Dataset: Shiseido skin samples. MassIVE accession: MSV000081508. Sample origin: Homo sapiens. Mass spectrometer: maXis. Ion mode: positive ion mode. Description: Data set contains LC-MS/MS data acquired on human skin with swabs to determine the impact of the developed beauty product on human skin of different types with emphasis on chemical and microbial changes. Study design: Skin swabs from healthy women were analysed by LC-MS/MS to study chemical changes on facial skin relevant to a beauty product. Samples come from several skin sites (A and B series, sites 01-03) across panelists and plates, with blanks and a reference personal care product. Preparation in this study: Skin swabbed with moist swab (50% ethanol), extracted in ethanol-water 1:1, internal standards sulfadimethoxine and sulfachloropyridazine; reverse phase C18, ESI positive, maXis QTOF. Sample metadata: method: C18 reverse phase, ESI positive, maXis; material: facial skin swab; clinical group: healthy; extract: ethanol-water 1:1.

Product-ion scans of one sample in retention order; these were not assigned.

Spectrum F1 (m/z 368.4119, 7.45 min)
m/z	Rel. Int.
169.0296	29
189.0030	68
191.0022	51
201.0194	21
208.8871	66
209.0808	59
230.0466	73
308.2019	86
310.1275	64
314.8318	67
323.1441	26
326.1637	73
326.2072	54
327.1532	71
343.1808	56
343.7136	36
344.1724	36
345.1445	100
345.1851	94

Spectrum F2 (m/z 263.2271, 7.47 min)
m/z	Rel. Int.
97.0638	55
152.0527	61
163.1548	59
165.1631	41
218.9256	65
245.2271	100
246.2343	61

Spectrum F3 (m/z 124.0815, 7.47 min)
m/z	Rel. Int.
123.0897	18
124.0849	100

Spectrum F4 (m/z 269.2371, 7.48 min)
m/z	Rel. Int.
85.0979	49
95.0854	48
95.1069	19
97.0617	18
101.0940	23
111.1127	33
115.0778	26
125.0949	55
125.1326	47
129.1259	19
135.1164	54
139.1070	20
139.1444	19
149.1300	25
151.1471	19
153.1298	38
156.9996	19
157.1190	27
177.1582	20
185.1510	31
195.1667	26
199.1674	34
233.2264	72
235.2428	19
246.1035	22
251.2354	100
251.2716	35
252.2418	42

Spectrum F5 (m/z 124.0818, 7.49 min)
m/z	Rel. Int.
123.0777	12
124.0873	100

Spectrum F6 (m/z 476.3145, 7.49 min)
m/z	Rel. Int.
77.0760	33
87.0767	22
99.0796	100
101.0958	27
111.0783	23
115.0880	34
117.0914	45
157.1211	48
175.1323	32
176.1373	28
195.0934	30
215.1619	42
224.1619	32
233.1740	28
235.0773	23
235.1581	71
251.0394	22
269.2375	24
291.2077	59
330.8823	29
349.2442	35
363.1795	24
397.2991	24
419.2300	28
429.2752	29
430.2816	25
463.2403	29
474.3111	29

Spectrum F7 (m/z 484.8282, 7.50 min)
m/z	Rel. Int.
81.0351	73
99.0804	82
115.0749	83
192.1857	56
203.1054	89
215.1723	78
221.1571	86
235.0942	68
249.0974	65
291.2161	44
321.0689	49
325.2983	100
345.2047	97
351.2381	70
369.2206	70
388.8527	66
450.7591	53
472.0789	36
480.2151	34
482.1529	73
482.4252	47
483.3028	51

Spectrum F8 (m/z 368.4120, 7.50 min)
m/z	Rel. Int.
149.0071	73
153.0202	51
153.9947	51
177.9886	27
197.0580	52
199.0271	37
205.0040	42
217.0339	70
218.0372	70
219.0382	68
245.0450	57
273.1190	24
308.3015	65
309.2944	40
309.3171	48
310.2954	81
311.1859	43
325.2115	100
327.1581	46
331.2101	58
343.1833	53
343.2226	53
344.1844	48
345.3318	16
346.1903	53
348.0357	48

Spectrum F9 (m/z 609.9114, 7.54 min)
m/z	Rel. Int.
89.0576	39
117.0897	62
131.1070	42
175.1313	38
176.1376	36
177.1382	49
181.0504	34
186.1202	32
223.1230	34
251.1912	37
302.2069	68
315.0438	36
331.2088	34
357.8245	40
371.2450	41
389.2563	91
447.2914	100
448.3021	77
455.4168	39
466.3290	41
503.3169	40
505.3319	52
506.3535	45
507.3636	38
545.3640	45
563.3702	70
564.3894	46
601.4273	56

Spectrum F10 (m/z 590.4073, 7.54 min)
m/z	Rel. Int.
101.0963	23
115.0740	43
117.0899	100
118.0961	20
157.1205	34
159.1328	41
173.1126	23
175.1329	97
176.1381	23
177.1342	27
179.1794	24
191.1281	18
204.1514	20
217.1660	20
245.1389	21
251.1931	23
268.2557	26
307.2085	18
362.8180	32
405.2918	18
425.3150	19
432.9775	18
521.3773	20
523.3820	21
542.3945	32
566.9963	23
581.4246	19
587.4083	18

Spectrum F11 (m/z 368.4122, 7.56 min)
m/z	Rel. Int.
102.9681	36
132.1034	100
147.0595	38
191.1810	28
251.1847	31
268.2612	14
293.8873	8
312.8944	32
325.3297	16
326.2086	32
334.8654	11
349.2326	23
351.0066	26
364.9007	25

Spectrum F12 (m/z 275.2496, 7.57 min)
m/z	Rel. Int.
124.9677	11
218.9342	17
257.2496	100
258.2528	43

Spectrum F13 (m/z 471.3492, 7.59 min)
m/z	Rel. Int.
81.0714	96
82.9409	100
263.9207	53
335.2113	51
364.8297	25
411.2051	88
428.1286	62
446.1858	45
452.1440	15
467.1235	42
469.3503	99

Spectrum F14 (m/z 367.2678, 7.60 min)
m/z	Rel. Int.
155.1709	50
255.1914	38
298.0538	57
300.8813	57
309.1699	52
349.1956	41
349.2356	100
365.1636	66
365.2392	31
365.2691	38

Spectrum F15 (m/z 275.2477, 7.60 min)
m/z	Rel. Int.
89.0563	5
104.0788	4
115.0757	7
173.1492	4
187.1785	5
257.2467	100
258.2500	35
259.2582	5

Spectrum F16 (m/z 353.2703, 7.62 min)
m/z	Rel. Int.
148.0801	63
188.9963	50
285.0498	36
313.1981	61
331.2117	100
331.3169	97
331.4097	34
335.2067	14
338.3797	8
349.2236	54
349.3033	31
351.2281	46
351.7482	60

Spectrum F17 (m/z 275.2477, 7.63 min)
m/z	Rel. Int.
101.0639	5
103.0741	13
117.0894	4
163.1424	4
254.0662	5
257.2488	100
258.2493	11

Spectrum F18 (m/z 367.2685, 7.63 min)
m/z	Rel. Int.
148.1250	82
151.0662	100
172.1098	73
273.2578	60
279.0969	38
321.1840	74
324.3063	49
331.2184	68
331.2346	63
365.1086	25

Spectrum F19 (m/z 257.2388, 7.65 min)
m/z	Rel. Int.
117.0901	79
126.1326	44
151.9857	41
173.1479	100
175.0637	62
177.1635	81
199.0975	39
212.0821	61
213.2126	52
233.1153	50
233.9016	33
235.8936	63
241.2622	10

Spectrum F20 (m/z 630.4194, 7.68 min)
m/z	Rel. Int.
115.0734	15
117.0904	100
119.1049	12
135.1030	26
157.1267	13
175.1330	56
197.1145	20
233.1769	39
244.1599	17
252.1931	16
264.1843	18
289.1754	15
291.2106	17
331.2090	17
383.2521	14
389.2518	39
427.2502	16
429.2734	16
447.2899	26
448.2434	12
448.2946	13
487.3125	13
505.3320	19
506.3347	28
557.3334	13
563.3676	20
621.4191	32
626.9888	18

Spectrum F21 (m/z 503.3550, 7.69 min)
m/z	Rel. Int.
81.0312	26
87.0438	7
99.0365	7
99.0805	100
100.0793	11
115.0689	11
117.0903	70
157.1201	50
175.1323	42
176.1346	7
177.1402	10
215.1601	15
231.1523	9
233.1712	28
235.1627	7
261.1938	10
264.1825	8
273.1064	7
292.2112	7
309.2234	8
349.1546	7
349.2512	7
411.2818	12
436.4140	8
469.3524	9
472.2488	8
487.3443	9
501.3058	9

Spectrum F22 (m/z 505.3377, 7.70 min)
m/z	Rel. Int.
81.0338	27
83.0852	17
99.0842	69
99.1221	23
115.9631	25
117.0895	31
157.1219	100
159.1191	35
173.1160	32
175.1347	72
215.1710	28
216.1709	33
255.2528	31
291.2240	50
302.9604	41
310.2272	29
314.1956	26
318.1432	17
355.2554	30
356.7472	22
371.2360	58
393.2480	40
409.1812	24
430.2782	24
450.1827	19
452.7962	17
490.3294	25
505.3390	21

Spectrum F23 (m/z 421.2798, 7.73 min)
m/z	Rel. Int.
109.0986	55
205.1393	46
234.1139	27
262.0616	53
274.2468	37
306.2779	34
316.0832	42
339.1755	30
339.2176	32
347.2042	36
357.1936	31
380.2144	31
382.1989	28
387.2643	41
403.2883	28
419.2727	100
419.3350	14

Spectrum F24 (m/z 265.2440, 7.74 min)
m/z	Rel. Int.
81.0737	42
95.0856	52
121.1026	11
123.1155	75
125.1255	28
127.1153	29
135.1252	38
149.1327	26
163.1409	36
177.1611	31
207.1258	25
208.2181	25
234.1653	28
247.2416	100
248.2540	31

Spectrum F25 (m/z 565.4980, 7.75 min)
m/z	Rel. Int.
97.0957	23
109.1018	18
111.1201	12
164.1476	14
167.1481	19
167.1772	14
175.1342	11
177.1653	16
199.1667	18
247.2386	12
263.0151	12
265.2513	100
266.2606	24
282.2963	11
283.2642	78
284.2724	17
310.3199	10
373.3904	11
471.3219	14
485.2572	11
504.3373	11
523.3425	10
529.4980	11
547.5305	12
548.5061	12
549.4116	12
562.1763	13
563.3654	31

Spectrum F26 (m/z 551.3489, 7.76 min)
m/z	Rel. Int.
169.0529	33
184.0340	32
226.2227	70
253.2274	32
281.1481	37
286.3161	26
323.1057	36
341.8508	18
392.3884	22
475.2930	53
477.2468	37
483.3692	19
492.3559	31
500.3953	20
516.8198	37
528.9938	17
533.2882	16
534.6203	24
536.9975	19
537.3379	7
537.4928	30
546.7673	5
549.3828	100
549.4423	28

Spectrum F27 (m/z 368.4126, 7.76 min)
m/z	Rel. Int.
163.1460	49
209.0871	93
214.0726	81
228.0925	48
295.2660	58
303.0118	100
305.0306	17
316.8756	43
339.2151	65
366.1171	74

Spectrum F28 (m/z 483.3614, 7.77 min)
m/z	Rel. Int.
175.8584	12
179.1821	10
232.9919	6
242.8459	10
249.2078	10
283.1672	14
311.2965	13
314.8435	7
376.9820	11
401.1260	12
427.2213	18
463.4001	11
481.3669	100
481.8104	12

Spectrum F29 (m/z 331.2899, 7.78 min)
m/z	Rel. Int.
79.0278	33
113.0750	65
117.0700	75
121.0691	69
135.0827	65
153.0730	10
236.1003	44
250.1337	50
273.0629	44
273.2934	24
273.8547	49
284.8127	41
285.7222	14
308.8951	88
313.2881	100
316.7910	19
321.2112	37
329.1490	56
329.1852	52

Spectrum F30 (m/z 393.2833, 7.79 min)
m/z	Rel. Int.
177.8179	20
222.0302	56
245.0305	53
279.2270	88
289.8765	59
295.1837	93
301.2210	66
306.8979	67
327.2303	81
334.8856	100
340.2183	74
351.2620	38
358.3367	94
367.1902	53
370.8225	80
373.8837	73
391.1850	54
